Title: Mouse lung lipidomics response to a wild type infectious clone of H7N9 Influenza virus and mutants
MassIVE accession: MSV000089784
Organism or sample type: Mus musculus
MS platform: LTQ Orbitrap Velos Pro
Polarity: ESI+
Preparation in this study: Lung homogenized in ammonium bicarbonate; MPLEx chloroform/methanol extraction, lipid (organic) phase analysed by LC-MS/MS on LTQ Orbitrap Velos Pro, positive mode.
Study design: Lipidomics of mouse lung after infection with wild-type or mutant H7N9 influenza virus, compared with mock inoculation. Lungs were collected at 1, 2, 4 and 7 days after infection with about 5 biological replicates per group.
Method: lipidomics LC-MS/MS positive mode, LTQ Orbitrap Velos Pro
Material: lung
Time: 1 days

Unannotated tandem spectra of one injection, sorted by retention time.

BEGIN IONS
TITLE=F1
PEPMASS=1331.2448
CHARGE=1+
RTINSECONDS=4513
504.702 5
518.694 5
739.753 5
886.805 6
1091.218 6
1159.340 9
1203.608 4
1219.019 6
1233.308 7
1315.258 100
END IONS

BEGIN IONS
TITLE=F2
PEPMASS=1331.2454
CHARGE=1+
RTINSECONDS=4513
477.561 6
683.752 6
885.935 6
954.006 7
1022.125 11
1090.053 5
1190.313 6
1232.321 7
1313.460 8
1314.355 100
END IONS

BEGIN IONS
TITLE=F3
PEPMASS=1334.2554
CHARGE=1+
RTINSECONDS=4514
478.507 7
518.488 6
1082.614 6
1161.233 7
1245.582 7
1274.506 14
1276.639 9
1315.310 16
1316.496 41
1317.418 100
END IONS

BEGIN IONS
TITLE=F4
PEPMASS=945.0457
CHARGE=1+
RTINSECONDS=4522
281.149 7
815.315 9
857.800 10
883.956 9
884.875 12
885.740 7
903.152 11
926.876 100
927.554 35
928.184 46
END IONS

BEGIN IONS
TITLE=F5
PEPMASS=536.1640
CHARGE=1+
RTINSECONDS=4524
100.112 17
149.045 61
167.055 14
221.084 13
281.051 75
299.062 100
341.017 11
344.976 26
359.028 14
415.036 38
END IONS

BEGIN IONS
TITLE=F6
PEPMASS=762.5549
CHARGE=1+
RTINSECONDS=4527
100.112 100
184.073 49
495.265 7
551.327 14
607.389 11
END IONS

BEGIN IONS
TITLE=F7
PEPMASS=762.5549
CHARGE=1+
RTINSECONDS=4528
184.061 11
607.471 10
663.541 100
743.922 4
744.825 13
745.873 8
END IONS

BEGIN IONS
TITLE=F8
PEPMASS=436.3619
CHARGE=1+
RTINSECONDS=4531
100.107 100
322.917 6
324.960 5
337.300 7
376.252 5
378.297 5
391.278 81
418.199 34
419.260 10
END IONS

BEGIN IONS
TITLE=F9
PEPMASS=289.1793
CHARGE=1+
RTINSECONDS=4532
106.036 42
107.109 16
205.225 9
228.239 17
229.101 51
230.047 18
243.283 8
247.148 9
271.147 100
272.167 27
END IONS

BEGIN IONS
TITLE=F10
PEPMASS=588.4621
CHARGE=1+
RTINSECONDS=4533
142.050 38
471.233 9
489.385 12
526.956 8
528.331 19
530.466 21
552.587 11
553.391 9
570.397 100
571.471 50
END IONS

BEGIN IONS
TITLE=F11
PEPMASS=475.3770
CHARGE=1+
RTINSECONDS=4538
141.147 15
155.036 14
237.001 13
238.044 15
289.062 33
303.100 25
307.216 16
317.006 14
419.167 100
457.355 58
END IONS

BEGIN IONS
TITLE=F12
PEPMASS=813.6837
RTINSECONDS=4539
184.016 100
628.737 13
753.714 5
755.722 7
777.792 7
794.998 7
795.840 63
796.702 8
END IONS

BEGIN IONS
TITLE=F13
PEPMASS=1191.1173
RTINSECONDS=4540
889.886 100
917.937 37
1172.369 9
1173.349 14
1174.331 9
END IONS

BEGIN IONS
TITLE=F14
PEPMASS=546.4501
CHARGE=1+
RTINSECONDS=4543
447.320 100
528.419 9
529.465 19
END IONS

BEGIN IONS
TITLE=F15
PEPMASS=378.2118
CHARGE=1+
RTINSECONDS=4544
99.082 19
100.067 17
113.043 13
278.999 13
318.254 19
342.203 14
343.198 14
359.326 16
360.248 100
361.213 42
END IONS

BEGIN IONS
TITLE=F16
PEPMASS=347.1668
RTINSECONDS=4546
123.107 12
151.093 14
237.151 20
277.311 9
287.164 16
289.198 12
291.294 12
305.243 17
329.240 100
330.251 22
END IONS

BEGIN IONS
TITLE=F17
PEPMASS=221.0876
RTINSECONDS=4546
104.968 3
116.968 2
118.984 33
132.999 2
161.030 30
179.041 9
221.088 100
END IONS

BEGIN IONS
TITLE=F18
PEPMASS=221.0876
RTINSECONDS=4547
123.120 7
125.140 7
132.998 7
151.153 12
161.032 39
163.099 21
179.121 21
193.156 20
203.134 100
204.145 11
END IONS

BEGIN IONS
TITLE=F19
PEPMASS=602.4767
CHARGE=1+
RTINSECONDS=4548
156.106 34
485.219 7
542.518 13
544.508 16
566.717 8
567.488 10
583.693 10
584.512 100
585.531 40
593.525 10
END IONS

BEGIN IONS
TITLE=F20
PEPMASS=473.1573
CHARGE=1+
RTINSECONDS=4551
100.112 4
103.075 6
116.968 19
195.036 100
237.083 37
361.155 5
417.219 7
END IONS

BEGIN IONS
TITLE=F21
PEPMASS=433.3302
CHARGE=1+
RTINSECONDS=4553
85.069 31
99.079 18
127.052 57
141.076 66
275.073 100
289.149 83
293.132 28
307.201 23
320.903 43
322.891 28
END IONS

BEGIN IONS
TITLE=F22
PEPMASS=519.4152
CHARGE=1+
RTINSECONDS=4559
403.456 7
420.300 10
445.303 7
459.383 14
461.320 16
483.543 8
500.593 9
501.468 100
502.386 20
503.283 8
END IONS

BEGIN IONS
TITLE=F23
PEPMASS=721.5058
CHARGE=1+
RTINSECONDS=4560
589.400 12
591.403 12
593.510 9
633.495 9
647.355 13
661.520 71
664.714 9
665.605 8
703.607 100
704.654 36
END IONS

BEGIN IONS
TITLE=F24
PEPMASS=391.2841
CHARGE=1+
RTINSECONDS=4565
71.081 14
113.074 31
148.925 92
166.955 18
261.094 20
279.086 100
373.258 12
END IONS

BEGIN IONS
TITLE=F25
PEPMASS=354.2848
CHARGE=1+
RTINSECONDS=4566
103.051 100
175.069 71
336.351 8
337.218 31
END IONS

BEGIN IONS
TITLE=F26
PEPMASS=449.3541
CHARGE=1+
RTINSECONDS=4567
99.088 26
141.082 76
142.092 65
143.114 18
289.082 35
290.178 97
291.161 100
308.194 30
309.202 36
431.398 71
END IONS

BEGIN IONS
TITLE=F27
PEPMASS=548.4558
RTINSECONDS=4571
306.086 11
418.300 13
448.335 26
449.345 41
488.406 15
490.370 16
503.396 10
513.372 11
530.382 100
531.464 45
END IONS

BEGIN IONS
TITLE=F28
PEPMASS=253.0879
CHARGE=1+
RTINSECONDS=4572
59.086 6
168.969 7
193.120 16
195.082 12
207.187 6
211.042 100
217.139 11
235.189 57
236.139 5
END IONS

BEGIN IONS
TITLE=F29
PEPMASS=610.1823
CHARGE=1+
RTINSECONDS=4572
100.112 7
149.045 18
221.084 28
239.094 12
281.051 15
285.009 28
299.062 17
355.070 100
400.984 12
415.036 8
END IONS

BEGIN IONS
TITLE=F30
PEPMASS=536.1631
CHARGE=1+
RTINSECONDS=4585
100.112 17
149.045 57
167.055 13
221.084 12
223.063 11
281.051 83
299.061 100
344.976 26
359.028 14
415.036 47
END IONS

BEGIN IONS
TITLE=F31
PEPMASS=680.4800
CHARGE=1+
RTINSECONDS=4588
581.610 6
606.486 6
608.441 4
620.396 4
623.592 5
624.424 30
644.864 6
645.617 7
662.510 100
663.487 20
END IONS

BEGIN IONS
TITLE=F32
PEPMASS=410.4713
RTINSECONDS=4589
100.121 25
216.967 15
311.260 10
350.215 28
351.324 7
369.157 12
374.354 9
375.386 9
392.355 100
393.309 61
END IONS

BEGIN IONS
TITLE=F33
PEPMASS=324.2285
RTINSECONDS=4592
100.124 52
225.037 100
264.120 19
266.222 13
279.138 9
282.206 12
288.121 9
296.236 7
306.199 86
307.119 32
END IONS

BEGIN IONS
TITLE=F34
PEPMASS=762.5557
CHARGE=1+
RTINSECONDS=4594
100.112 100
184.073 39
495.266 8
551.327 14
607.390 11
END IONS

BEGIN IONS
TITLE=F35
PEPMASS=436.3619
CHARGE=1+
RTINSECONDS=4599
100.086 100
322.808 6
325.001 6
391.258 76
417.470 5
418.365 25
419.409 9
END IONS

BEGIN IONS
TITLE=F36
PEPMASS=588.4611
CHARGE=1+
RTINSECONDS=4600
142.157 36
489.294 13
512.447 8
528.404 15
529.560 8
530.475 7
553.393 7
560.649 7
570.609 100
571.484 36
END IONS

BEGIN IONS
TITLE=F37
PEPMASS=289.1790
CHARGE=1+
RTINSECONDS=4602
106.123 78
107.100 28
227.219 20
228.185 32
228.999 39
231.177 17
247.271 21
253.178 11
271.216 100
272.181 17
END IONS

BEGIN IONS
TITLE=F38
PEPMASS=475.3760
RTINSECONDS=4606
99.119 16
141.123 18
169.140 13
289.259 24
303.201 23
307.259 13
317.245 17
419.265 100
457.395 53
458.375 13
END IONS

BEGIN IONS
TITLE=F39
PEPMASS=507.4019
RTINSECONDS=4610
151.139 4
447.326 15
448.483 12
461.375 20
462.412 93
465.424 7
471.540 19
472.389 4
489.427 100
490.465 19
END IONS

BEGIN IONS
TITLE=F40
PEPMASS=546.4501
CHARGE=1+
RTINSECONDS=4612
447.337 100
528.380 11
529.415 19
END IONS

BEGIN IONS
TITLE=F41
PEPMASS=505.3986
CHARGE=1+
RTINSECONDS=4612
375.381 10
417.159 7
429.392 6
445.404 18
459.447 9
460.442 8
469.569 13
487.494 100
488.416 10
496.989 17
END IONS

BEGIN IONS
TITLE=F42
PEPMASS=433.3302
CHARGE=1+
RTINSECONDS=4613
127.082 62
141.089 66
149.004 19
275.114 100
289.152 77
293.154 28
307.193 21
320.962 42
323.018 29
415.393 20
END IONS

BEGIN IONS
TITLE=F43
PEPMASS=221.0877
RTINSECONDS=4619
102.952 1
104.968 4
116.968 2
118.984 33
132.999 2
161.030 29
179.041 8
221.088 100
END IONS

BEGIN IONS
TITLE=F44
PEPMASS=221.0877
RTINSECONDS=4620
123.114 12
151.057 7
161.031 33
163.134 13
165.076 10
175.163 12
179.115 18
193.118 10
203.081 100
203.898 9
END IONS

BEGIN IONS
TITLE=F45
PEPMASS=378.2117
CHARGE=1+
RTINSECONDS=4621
110.992 11
115.051 10
248.231 12
318.257 20
320.210 10
332.308 10
343.376 10
359.324 18
360.344 100
361.339 50
END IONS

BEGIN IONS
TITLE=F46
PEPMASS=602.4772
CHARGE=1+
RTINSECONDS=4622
156.048 26
447.354 10
472.432 7
503.538 7
542.437 9
544.459 17
566.472 11
567.416 17
584.488 100
585.488 56
END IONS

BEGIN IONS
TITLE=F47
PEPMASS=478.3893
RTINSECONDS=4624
379.196 4
418.381 5
432.290 4
433.359 100
442.457 5
460.386 43
461.273 15
END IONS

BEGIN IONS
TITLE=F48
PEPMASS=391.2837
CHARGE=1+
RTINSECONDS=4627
113.047 35
148.943 100
166.967 19
261.005 25
279.054 89
373.327 12
END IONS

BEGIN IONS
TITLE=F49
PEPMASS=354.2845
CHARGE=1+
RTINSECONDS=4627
103.066 100
175.036 63
336.360 7
337.235 30
END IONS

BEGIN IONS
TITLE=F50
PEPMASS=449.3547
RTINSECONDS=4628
85.120 27
99.111 19
141.061 76
142.111 59
289.125 39
290.152 98
291.119 100
308.182 31
309.198 34
431.392 81
END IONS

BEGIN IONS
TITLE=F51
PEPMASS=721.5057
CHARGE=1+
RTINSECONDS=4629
183.978 11
623.685 7
627.372 10
647.499 17
661.512 67
663.564 16
702.779 18
703.677 100
704.732 13
712.234 8
END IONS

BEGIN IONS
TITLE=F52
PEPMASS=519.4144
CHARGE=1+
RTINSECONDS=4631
281.145 8
420.442 10
443.321 9
459.381 12
461.396 14
473.561 9
500.784 21
501.561 100
502.384 29
503.122 13
END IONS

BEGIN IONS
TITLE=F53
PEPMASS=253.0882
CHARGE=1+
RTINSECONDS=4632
100.112 7
108.926 75
116.968 8
123.080 4
126.937 14
132.963 22
150.973 6
168.984 100
195.035 9
211.031 17
END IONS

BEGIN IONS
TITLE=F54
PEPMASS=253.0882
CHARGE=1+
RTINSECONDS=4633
169.066 8
177.164 4
193.057 17
195.036 19
207.169 5
211.010 100
217.137 10
235.156 47
END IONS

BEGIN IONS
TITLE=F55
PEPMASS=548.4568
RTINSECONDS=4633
100.112 100
101.116 11
305.139 5
END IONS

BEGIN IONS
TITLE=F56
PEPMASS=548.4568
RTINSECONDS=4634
306.176 17
418.235 18
448.364 24
449.346 58
475.315 20
490.376 24
503.361 13
513.316 12
530.337 100
531.333 46
END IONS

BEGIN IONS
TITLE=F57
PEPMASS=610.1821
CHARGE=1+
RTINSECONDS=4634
100.112 8
149.045 18
221.084 31
239.094 14
281.051 16
285.009 33
299.061 19
355.069 100
400.984 12
415.036 10
END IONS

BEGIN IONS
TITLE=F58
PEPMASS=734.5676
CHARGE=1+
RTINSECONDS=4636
183.965 100
674.538 4
716.647 18
717.696 6
END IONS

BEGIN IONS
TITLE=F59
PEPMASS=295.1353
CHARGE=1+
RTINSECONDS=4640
123.075 11
149.120 6
193.170 6
206.960 5
235.253 12
237.019 100
249.232 9
259.262 14
277.209 83
278.169 6
END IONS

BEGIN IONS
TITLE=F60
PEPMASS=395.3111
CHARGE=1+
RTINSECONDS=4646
109.056 12
123.126 9
151.079 11
165.095 9
193.185 9
335.176 18
337.200 10
359.331 18
377.295 100
378.255 16
END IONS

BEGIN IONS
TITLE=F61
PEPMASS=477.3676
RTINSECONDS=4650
255.172 6
403.306 8
417.364 12
419.249 15
420.376 7
421.348 6
431.418 6
441.432 13
459.438 100
460.287 34
END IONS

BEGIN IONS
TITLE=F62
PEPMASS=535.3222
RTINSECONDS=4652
459.217 7
461.457 12
475.399 33
477.307 26
499.426 15
503.422 6
516.584 16
517.468 100
518.452 14
526.966 11
END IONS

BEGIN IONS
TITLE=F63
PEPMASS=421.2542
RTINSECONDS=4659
276.181 7
277.105 6
309.188 9
361.357 8
363.208 10
375.368 7
385.325 9
402.464 7
403.358 100
404.432 9
END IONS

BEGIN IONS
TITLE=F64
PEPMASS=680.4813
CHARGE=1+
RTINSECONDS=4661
568.493 5
620.605 9
622.499 8
624.421 29
644.750 5
662.419 100
663.503 25
END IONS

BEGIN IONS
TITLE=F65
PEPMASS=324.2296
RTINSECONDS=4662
100.130 48
180.133 7
225.081 100
264.249 14
265.163 7
278.217 12
279.258 13
282.234 9
306.219 82
307.270 30
END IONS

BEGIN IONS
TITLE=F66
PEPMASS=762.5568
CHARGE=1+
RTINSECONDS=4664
100.112 100
184.073 40
495.265 7
551.327 15
607.390 10
END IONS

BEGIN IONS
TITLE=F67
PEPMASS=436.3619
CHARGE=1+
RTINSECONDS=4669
100.063 100
322.904 8
324.950 9
337.330 5
378.299 6
390.443 6
391.364 83
401.264 5
418.359 38
419.278 13
END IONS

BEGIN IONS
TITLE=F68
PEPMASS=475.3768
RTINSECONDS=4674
141.090 13
169.100 12
289.048 22
303.195 19
307.243 12
317.216 19
417.308 17
419.145 100
457.353 61
458.243 16
END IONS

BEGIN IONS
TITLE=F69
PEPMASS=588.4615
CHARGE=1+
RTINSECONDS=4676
142.070 26
458.251 13
489.459 18
528.399 25
530.408 23
552.467 13
553.513 20
569.862 11
570.538 100
571.480 75
END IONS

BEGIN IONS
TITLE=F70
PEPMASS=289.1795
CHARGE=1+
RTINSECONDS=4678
106.067 64
107.134 24
227.238 9
229.147 53
230.170 18
233.257 9
243.091 12
253.243 18
271.230 100
272.079 23
END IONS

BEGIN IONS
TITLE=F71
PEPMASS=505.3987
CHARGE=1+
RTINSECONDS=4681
375.264 10
405.314 7
445.514 15
446.937 13
447.538 6
459.489 14
486.451 12
487.493 100
488.404 18
499.482 9
END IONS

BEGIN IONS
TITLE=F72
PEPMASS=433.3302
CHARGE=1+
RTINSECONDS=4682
85.089 33
127.054 57
141.049 70
275.054 99
289.070 100
293.134 30
307.181 30
320.887 54
322.885 38
415.395 21
END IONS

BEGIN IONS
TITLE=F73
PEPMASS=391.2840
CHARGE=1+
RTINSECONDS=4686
113.064 35
149.001 99
167.023 26
261.006 22
279.138 100
373.256 11
END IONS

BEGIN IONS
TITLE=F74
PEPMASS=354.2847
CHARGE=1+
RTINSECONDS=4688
103.056 100
175.045 67
336.323 6
337.190 31
END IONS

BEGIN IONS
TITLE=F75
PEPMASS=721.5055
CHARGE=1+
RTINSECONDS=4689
477.312 10
595.369 12
633.479 17
661.502 65
663.451 18
665.339 11
686.471 11
702.786 21
703.623 100
704.631 31
END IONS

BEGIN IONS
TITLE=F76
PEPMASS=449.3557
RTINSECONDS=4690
85.114 23
100.100 15
141.007 71
142.054 59
289.177 37
290.120 92
291.115 100
308.086 23
309.140 24
431.367 82
END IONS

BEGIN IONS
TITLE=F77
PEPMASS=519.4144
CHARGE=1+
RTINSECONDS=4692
420.392 9
445.334 7
459.479 16
461.423 16
473.306 7
483.480 12
500.597 11
501.459 100
502.386 17
503.214 13
END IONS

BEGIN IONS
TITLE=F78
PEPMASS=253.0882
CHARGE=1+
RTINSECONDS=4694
100.112 6
108.926 67
109.101 4
116.968 8
126.937 15
132.963 21
150.973 5
168.984 100
195.036 6
211.031 16
END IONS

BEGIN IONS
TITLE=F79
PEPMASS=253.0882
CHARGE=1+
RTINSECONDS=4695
123.071 5
168.980 6
193.120 17
195.022 29
207.140 9
210.188 5
211.008 100
217.145 9
235.179 52
236.246 5
END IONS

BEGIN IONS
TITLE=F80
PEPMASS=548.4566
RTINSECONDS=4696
305.124 12
306.220 12
449.505 47
475.444 17
488.414 23
490.449 12
512.424 11
529.737 15
530.536 100
531.501 52
END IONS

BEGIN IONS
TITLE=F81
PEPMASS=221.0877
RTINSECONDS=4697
104.968 4
116.968 2
118.984 32
132.999 2
161.031 30
179.041 9
221.088 100
END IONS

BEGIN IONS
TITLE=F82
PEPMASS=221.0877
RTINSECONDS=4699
133.134 9
135.014 8
137.110 6
161.133 40
165.140 10
175.078 17
179.189 22
193.238 8
203.196 100
204.187 11
END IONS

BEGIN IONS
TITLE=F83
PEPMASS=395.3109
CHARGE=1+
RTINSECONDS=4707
109.125 11
123.042 8
151.032 17
179.205 7
193.164 7
335.272 18
337.295 8
359.385 26
377.281 100
378.205 8
END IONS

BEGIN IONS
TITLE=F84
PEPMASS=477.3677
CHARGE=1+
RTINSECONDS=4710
377.399 6
403.335 6
417.246 13
419.386 10
420.467 6
421.377 7
431.475 7
441.298 9
459.412 100
460.303 29
END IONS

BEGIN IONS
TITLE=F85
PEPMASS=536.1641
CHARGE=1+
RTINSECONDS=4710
149.045 54
167.055 12
221.084 12
223.063 9
281.051 80
299.061 100
341.017 10
344.976 23
359.028 16
415.036 46
END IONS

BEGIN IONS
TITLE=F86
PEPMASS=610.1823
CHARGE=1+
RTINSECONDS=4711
149.045 46
221.084 60
239.094 27
281.051 35
283.263 17
285.009 100
299.061 42
344.976 16
355.069 93
400.984 26
END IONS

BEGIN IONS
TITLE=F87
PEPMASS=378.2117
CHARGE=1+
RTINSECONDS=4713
99.129 16
100.099 25
113.080 16
123.084 17
248.249 19
318.187 21
336.206 20
343.214 28
360.266 100
361.169 78
END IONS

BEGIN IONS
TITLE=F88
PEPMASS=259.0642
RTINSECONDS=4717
157.012 15
171.081 12
175.153 15
185.196 30
199.113 51
201.098 21
217.135 51
240.077 19
241.132 100
242.188 65
END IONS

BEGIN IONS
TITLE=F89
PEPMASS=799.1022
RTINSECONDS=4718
184.113 17
723.619 17
737.742 12
738.779 20
739.677 55
740.807 21
763.960 17
780.753 74
781.817 100
782.810 21
END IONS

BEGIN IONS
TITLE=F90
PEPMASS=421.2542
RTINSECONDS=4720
154.850 7
277.195 9
295.113 10
333.219 6
361.379 12
363.188 17
375.292 7
385.323 10
403.348 100
404.380 13
END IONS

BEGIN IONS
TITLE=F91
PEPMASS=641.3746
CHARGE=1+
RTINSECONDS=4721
194.978 17
283.331 17
511.442 11
581.471 12
582.636 17
583.482 29
606.632 14
622.899 23
623.573 100
624.482 41
END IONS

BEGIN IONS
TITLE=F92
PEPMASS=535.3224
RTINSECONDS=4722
299.158 6
461.387 8
475.336 22
476.135 8
477.398 23
499.380 15
516.584 16
517.445 100
518.367 18
527.069 12
END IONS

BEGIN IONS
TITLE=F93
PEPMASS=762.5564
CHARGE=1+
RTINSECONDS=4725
100.112 100
184.073 47
495.265 7
551.327 16
607.389 12
END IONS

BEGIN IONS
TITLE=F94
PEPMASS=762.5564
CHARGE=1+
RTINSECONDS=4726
183.959 10
607.386 8
663.470 100
744.686 6
END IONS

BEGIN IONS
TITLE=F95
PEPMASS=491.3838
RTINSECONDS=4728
391.387 8
392.354 13
431.325 18
433.338 21
435.356 9
445.467 8
455.372 7
473.409 100
474.461 13
482.741 9
END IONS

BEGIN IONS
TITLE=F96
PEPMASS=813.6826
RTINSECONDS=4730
184.025 100
628.702 12
754.470 4
755.607 4
795.025 8
795.817 48
796.691 6
END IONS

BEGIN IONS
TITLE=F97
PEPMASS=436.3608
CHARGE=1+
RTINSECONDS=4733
100.106 100
322.942 11
324.969 9
337.229 4
376.185 6
391.309 78
400.473 6
418.360 36
419.357 21
436.357 13
END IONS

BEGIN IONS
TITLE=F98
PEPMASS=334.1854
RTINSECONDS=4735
97.055 41
101.068 42
109.017 30
113.061 35
114.986 26
148.963 30
169.004 29
171.032 41
316.083 84
317.109 100
END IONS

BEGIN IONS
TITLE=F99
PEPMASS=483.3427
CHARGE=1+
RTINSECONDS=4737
295.307 14
329.296 23
343.218 17
409.315 20
423.367 32
425.344 27
437.349 12
447.395 12
465.324 100
466.439 46
END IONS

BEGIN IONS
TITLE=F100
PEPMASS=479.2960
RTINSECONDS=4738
193.188 7
379.397 7
419.388 25
421.342 26
433.411 12
434.341 52
443.404 11
460.729 7
461.405 100
462.278 15
END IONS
